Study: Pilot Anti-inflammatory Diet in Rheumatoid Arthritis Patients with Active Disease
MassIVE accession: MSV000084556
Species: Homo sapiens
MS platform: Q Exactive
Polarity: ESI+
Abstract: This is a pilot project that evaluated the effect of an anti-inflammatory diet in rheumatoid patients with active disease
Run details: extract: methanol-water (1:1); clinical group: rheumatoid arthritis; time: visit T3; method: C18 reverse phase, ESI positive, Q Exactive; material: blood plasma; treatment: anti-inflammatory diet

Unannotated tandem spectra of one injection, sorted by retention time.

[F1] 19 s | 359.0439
62.9824 7
132.0032 7
134.0189 4
138.0526 4
146.0187 3
160.0346 2
175.0455 1
178.0085 1
189.0608 2
199.9905 16
204.0242 12
226.0061 3
243.0330 2
255.0326 7
257.0482 7
269.0483 49
271.0637 2
283.0276 2
287.0588 15
301.0382 12
313.0380 2
315.0539 4
359.0436 100

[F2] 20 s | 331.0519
56.9649 26
80.9483 4
96.9222 4
109.9916 3
125.1074 10
128.0020 4
130.0176 5
142.0175 6
144.0331 5
146.0124 4
155.0494 3
156.0334 3
162.0071 3
164.0229 10
172.0278 5
174.0443 3
181.0647 12
182.0333 3
183.0438 4
197.0596 5
199.0754 23
200.0229 5
201.0547 9
213.0543 4
217.0857 9
219.0651 4
225.0546 61
231.0650 7
243.0651 57
245.0444 4
251.0336 5
261.0757 12
269.0443 33
287.0548 89
305.0652 32
331.0508 100

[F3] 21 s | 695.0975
168.0900 7
204.0256 10
269.0487 25
279.0536 8
287.0585 10
315.0793 20
337.0607 61
359.0427 100
386.0842 8
403.0069 26
695.0917 12

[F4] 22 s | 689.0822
131.1230 2
182.0427 5
236.1329 2
257.0746 3
280.7186 2
315.0797 100
337.0606 4
353.0361 24
353.4209 2
396.9948 14
410.2921 2
636.2495 2
689.0801 3

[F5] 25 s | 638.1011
88.0403 3
132.0656 34
160.0604 100
247.0926 4
264.8109 2
293.0979 64
504.3269 2
624.7774 2

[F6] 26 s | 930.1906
132.0656 23
160.0605 84
236.0083 2
251.8178 2
273.9956 2
293.0977 100
306.0289 2
489.8633 2
694.6154 3
754.7803 3
767.1059 3
793.0309 3
793.5192 3

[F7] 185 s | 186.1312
61.0112 33
62.9370 5
62.9906 11
75.0268 23
77.0063 10
77.0408 10
79.0216 52
84.9602 11
91.9659 7
93.0371 38
95.0164 33
96.9960 6
107.0532 7
145.1044 28
147.1176 5
163.1148 100
166.0269 8
175.0322 9

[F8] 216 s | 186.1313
61.0112 39
62.9904 9
75.0266 25
77.0060 12
77.0217 3
79.0215 49
81.0007 5
82.0910 2
83.0861 3
84.9603 6
93.0371 56
95.0162 25
96.9955 3
107.0525 11
121.0680 4
127.0940 4
135.0835 3
145.1043 26
162.9077 2
163.1148 100
175.0315 4
181.1257 6
186.1320 2

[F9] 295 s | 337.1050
77.0094 9
134.0243 5
184.0779 6
308.0476 11
311.0843 6
337.1043 100

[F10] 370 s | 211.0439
77.0243 5
81.0704 4
110.9902 4
119.9573 100
120.9650 6
137.9678 28
151.0121 5
152.0065 47
160.9839 5
168.0773 7
169.0804 4
169.9848 5
187.9945 12

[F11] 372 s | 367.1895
77.0195 9
116.9723 31
116.9850 10
131.0002 14
142.9999 7
145.0152 14
155.0363 10
157.0161 11
158.9951 27
170.9952 15
173.0106 45
174.9898 47
177.0056 23
181.0513 14
185.0104 13
187.0267 20
189.0051 43
191.0210 20
199.0285 7
203.0208 16
265.0970 8
285.1349 16
303.1461 100
308.0900 14
321.1556 60
339.1670 11
350.7772 7

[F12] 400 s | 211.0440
77.0300 5
119.9573 100
120.9650 5
137.9676 33
151.0118 11
151.0707 3
152.0065 55
168.0771 11
169.0807 5
169.9845 9
187.9952 17

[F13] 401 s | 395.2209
77.0250 10
115.9646 10
116.9723 44
116.9844 16
131.0003 23
140.0003 6
143.0001 10
145.0159 21
156.9783 7
157.0160 12
158.9955 31
159.0314 9
167.0366 14
170.9950 19
171.0317 9
173.0108 52
174.9900 62
177.0058 48
181.0521 15
185.0107 18
187.0269 21
189.0056 60
191.0210 21
193.8708 6
195.0675 18
199.0265 12
201.0420 8
203.0213 23
209.0827 18
213.0416 6
243.0883 9
308.0958 13
313.1667 50
331.1771 100
349.1875 67
367.1985 12

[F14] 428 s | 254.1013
82.0660 15
152.0070 22
195.0120 100
208.9376 17
254.1013 64

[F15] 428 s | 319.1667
77.0376 8
308.1620 13
319.1660 100

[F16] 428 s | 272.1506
134.9172 5
224.7784 4
230.1405 33
231.1245 18
272.1499 100

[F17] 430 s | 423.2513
116.9720 29
116.9846 17
131.0003 23
140.0009 8
143.0006 11
145.0158 19
153.0205 8
155.0370 6
157.0166 11
158.9952 27
159.0320 7
167.0374 12
169.0528 7
170.9952 11
171.0319 7
173.0107 51
174.9900 52
177.0056 44
181.0526 13
185.0108 20
187.0267 18
189.0053 81
191.0210 20
195.0676 19
199.0266 22
203.0213 30
209.0831 6
213.0421 7
217.0375 13
223.1007 6
227.0578 6
237.1149 9
341.1982 38
359.2086 100
377.2195 40
395.2308 9

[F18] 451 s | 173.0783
77.0349 7
86.9900 4
87.0193 19
92.0807 5
106.9337 4
130.0248 9
130.0618 5
131.0648 4
173.0790 100

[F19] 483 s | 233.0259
59.9409 5
77.0381 8
83.0612 8
87.9775 54
104.0087 100
105.0040 15
147.0143 21
148.0868 6
150.0662 26
151.0694 10

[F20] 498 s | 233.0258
77.0411 6
83.0610 11
87.9775 41
104.0086 100
105.0039 16
114.9341 7
147.0141 27
148.0857 6
150.0661 19
151.0697 6

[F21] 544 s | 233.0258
53.9141 4
56.9133 4
79.8942 5
85.0815 4
87.9775 46
104.0087 100
105.0037 11
124.0694 4
147.0141 31
150.0662 12
160.1285 5
164.9406 6

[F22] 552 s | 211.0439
62.9308 5
77.0280 8
151.0113 15
152.0067 100
170.0302 23

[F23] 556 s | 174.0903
77.0280 6
92.0375 37
106.0527 6
133.0636 36
136.8327 4
156.1926 5
174.0898 100

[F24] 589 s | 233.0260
52.0521 4
77.0247 7
87.9775 58
104.0087 100
105.0041 10
147.0143 36
150.0662 6

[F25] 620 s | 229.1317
63.9269 5
77.0496 9
147.0660 12
147.0783 9
187.0977 26
188.1056 100
